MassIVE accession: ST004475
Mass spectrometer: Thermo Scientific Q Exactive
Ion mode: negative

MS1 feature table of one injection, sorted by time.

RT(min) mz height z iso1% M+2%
3.06 185.022 1.2e5 - - -
3.06 203.056 1.1e5 - - -
3.06 179.056 9.6e4 - - -
3.06 209.049 8.5e4 - - -
3.06 238.088 7.7e4 - - -
3.06 133.014 6.4e4 - - -
3.06 228.088 5.3e4 - - -
3.06 132.030 4.3e4 - - -
3.06 475.190 4.2e4 - - -
3.06 250.039 4.0e4 - - -
3.06 158.020 3.9e4 - - -
3.06 286.141 3.7e4 - - -
3.06 612.135 3.4e4 - - -
3.06 212.835 3.4e4 - - -
3.07 143.071 3.8e5 - - -
3.07 122.976 3.5e5 - - -
3.07 125.007 3.3e5 - - -
3.07 171.066 2.4e5 - - -
3.07 106.981 1.6e5 - - -
3.07 125.004 1.4e5 - - -
3.07 181.014 1.3e5 - - -
3.07 167.002 1.1e5 - - -
3.07 201.113 8.8e4 - - -
3.07 263.113 8.6e4 - - -
3.07 187.025 8.3e4 - - -
3.07 261.098 8.1e4 - - -
3.07 278.070 7.5e4 - - -
3.07 213.077 7.4e4 - - -
3.07 141.056 6.9e4 - - -
3.07 211.028 6.4e4 - - -
3.07 110.025 6.0e4 - - -
3.07 247.082 5.4e4 - - -
3.07 182.046 5.3e4 - - -
3.07 172.025 4.8e4 - - -
3.07 209.012 4.6e4 - - -
3.07 231.124 4.4e4 - - -
3.07 200.986 4.3e4 - - -
3.07 156.030 4.2e4 - - -
3.07 259.082 4.0e4 - - -
3.07 157.014 4.0e4 - - -
3.07 155.108 3.9e4 - - -
3.07 276.054 3.9e4 - - -
3.07 299.092 3.6e4 - - -
3.07 113.989 3.2e4 - - -
3.08 173.082 3.6e5 - - -
3.08 175.061 3.2e5 - - -
3.08 189.077 2.2e5 - - -
3.08 182.009 1.7e5 - - -
3.08 195.033 1.6e5 - - -
3.08 231.087 1.6e5 - - -
3.08 154.965 1.4e5 - - -
3.08 181.017 1.0e5 - - -
3.08 259.073 1.0e5 - - -
3.08 80.965 8.5e4 - - -
3.08 81.953 8.4e4 - - -
3.08 104.035 8.0e4 - - -
3.08 527.133 8.0e4 - - -
3.08 100.040 8.0e4 - - -
3.08 221.066 6.7e4 - - -
3.08 207.956 6.7e4 - - -
3.08 130.042 5.6e4 - - -
3.08 185.045 5.4e4 - - -
3.08 117.009 5.0e4 - - -
3.08 231.081 4.9e4 - - -
3.08 229.072 4.8e4 - - -
3.08 152.035 4.6e4 - - -
3.08 215.129 4.3e4 - - -
3.08 239.023 4.2e4 - - -
3.08 371.020 4.0e4 - - -
3.08 251.018 3.9e4 - - -
3.08 139.040 3.8e4 - - -
3.08 245.114 3.5e4 - - -
3.08 155.035 3.4e4 - - -
3.09 94.030 2.1e5 - - -
3.09 157.050 2.0e5 - - -
3.09 217.072 1.1e5 - - -
3.09 82.041 7.5e4 - - -
3.09 210.008 6.9e4 - - -
3.09 206.075 6.0e4 - - -
3.09 246.005 5.5e4 - - -
3.09 230.103 4.8e4 - - -
3.09 273.098 4.7e4 - - -
3.09 413.080 4.5e4 - - -
3.09 194.997 4.3e4 - - -
3.09 521.032 3.5e4 - - -
3.10 202.072 1.7e5 - - -
3.10 124.991 1.3e5 - - -
3.10 121.972 6.9e4 - - -
3.10 220.028 6.4e4 - - -
3.10 229.108 6.0e4 - - -
3.10 199.134 5.5e4 - - -
3.10 235.082 5.4e4 - - -
3.10 349.038 4.6e4 - - -
3.10 137.987 4.4e4 - - -
3.10 252.018 4.1e4 - - -
3.10 319.140 3.5e4 - - -
3.11 96.960 2.8e5 - - -
3.11 173.045 2.7e5 - - -
3.11 130.040 2.5e5 - - -
3.11 158.009 2.0e5 - - -
3.11 114.020 9.0e4 - - -
3.11 217.108 8.6e4 - - -
3.11 182.997 8.3e4 - - -
3.11 135.895 7.1e4 - - -
3.11 162.049 7.0e4 - - -
3.11 166.018 5.8e4 - - -
3.11 233.030 3.9e4 - - -
3.11 141.092 3.9e4 - - -
3.11 164.000 3.4e4 - - -
3.12 136.892 2.2e5 - - -
3.12 254.034 1.8e5 - - -
3.12 161.009 4.9e4 - - -
3.12 196.025 3.7e4 - - -
3.13 191.056 1.2e5 - - -
3.13 74.024 1.0e5 - - -
3.13 143.035 9.9e4 - - -
3.13 292.011 4.3e4 - - -
3.14 86.025 9.7e4 - - -
3.14 165.040 8.0e4 - - -
3.14 76.970 7.9e4 - - -
3.14 114.964 3.9e4 - - -
3.15 348.087 3.8e5 1 15 -
3.15 118.014 2.0e5 - - -
3.15 99.045 1.5e5 - - -
3.15 83.001 6.9e4 - - -
3.15 120.987 4.8e4 - - -
3.15 209.030 3.3e4 - - -
3.15 78.959 3.2e4 - - -
3.16 95.980 5.5e4 - - -
3.16 402.359 5.2e4 - - -
3.16 84.022 4.4e4 - - -
3.17 82.030 1.4e5 - - -
3.17 166.996 5.9e4 - - -
3.17 229.992 4.2e4 - - -
3.17 349.187 3.6e4 - - -
3.17 132.900 3.5e4 - - -
3.17 123.020 3.3e4 - - -
3.18 114.936 3.2e5 - - -
3.18 138.971 2.0e5 - - -
3.18 227.202 9.7e4 - - -
3.19 144.959 4.7e4 - - -
3.20 101.061 1.8e5 - - -
3.20 233.155 8.2e4 - - -
3.20 118.023 4.9e4 - - -
3.20 271.228 4.4e4 - - -
3.20 91.030 3.4e4 - - -
3.20 72.009 3.3e4 - - -
3.21 297.243 8.1e4 - - -
3.21 119.947 4.7e4 - - -
3.22 131.084 1.6e5 - - -
3.22 149.061 4.4e4 - - -
3.22 183.963 3.7e4 - - -
3.23 156.005 6.3e4 - - -
3.24 312.172 9.3e4 - - -
3.24 326.188 8.7e4 - - -
3.24 301.217 6.9e4 - - -
3.25 297.153 2.2e5 1 19 -
3.25 87.045 1.9e5 - - -
3.25 228.009 3.2e4 - - -
3.26 226.075 1.1e5 - - -
3.27 281.248 1.0e5 - - -
3.27 299.201 8.1e4 - - -
3.27 242.078 5.4e4 - - -
3.27 302.928 3.5e4 - - -
3.28 325.184 3.6e5 - - -
3.29 181.135 6.8e4 - - -
3.29 83.001 6.0e4 - - -
3.30 131.071 1.3e5 - - -
3.30 242.961 3.1e4 - - -
3.31 115.077 2.4e5 - - -
3.31 106.041 1.6e5 - - -
3.31 136.991 7.8e4 - - -
3.31 200.174 3.7e4 - - -
3.31 130.957 3.2e4 - - -
3.32 213.186 5.2e4 - - -
3.33 143.108 2.9e5 - - -
3.33 158.127 3.9e4 - - -
3.34 198.954 7.3e4 - - -
3.34 339.200 6.7e4 - - -
3.35 241.217 6.0e4 - - -
3.35 196.011 4.3e4 - - -
3.35 157.006 3.6e4 - - -
3.35 313.165 3.3e4 - - -
3.36 172.958 1.5e5 - - -
3.36 181.966 9.4e4 - - -
3.36 165.092 3.2e4 - - -
3.37 199.170 2.3e5 - - -
3.37 362.106 4.1e4 - - -
3.38 256.236 2.5e5 - - -
3.38 206.942 5.1e4 - - -
3.38 319.094 4.3e4 - - -
3.41 128.072 2.8e5 - - -
3.41 156.001 1.3e5 - - -
3.42 269.248 3.5e4 - - -
3.43 157.123 3.8e5 - - -
3.43 205.160 5.4e4 - - -
3.43 80.917 4.4e4 - - -
3.43 115.921 3.2e4 - - -
3.44 130.040 3.5e5 - - -
3.46 149.047 1.0e5 - - -
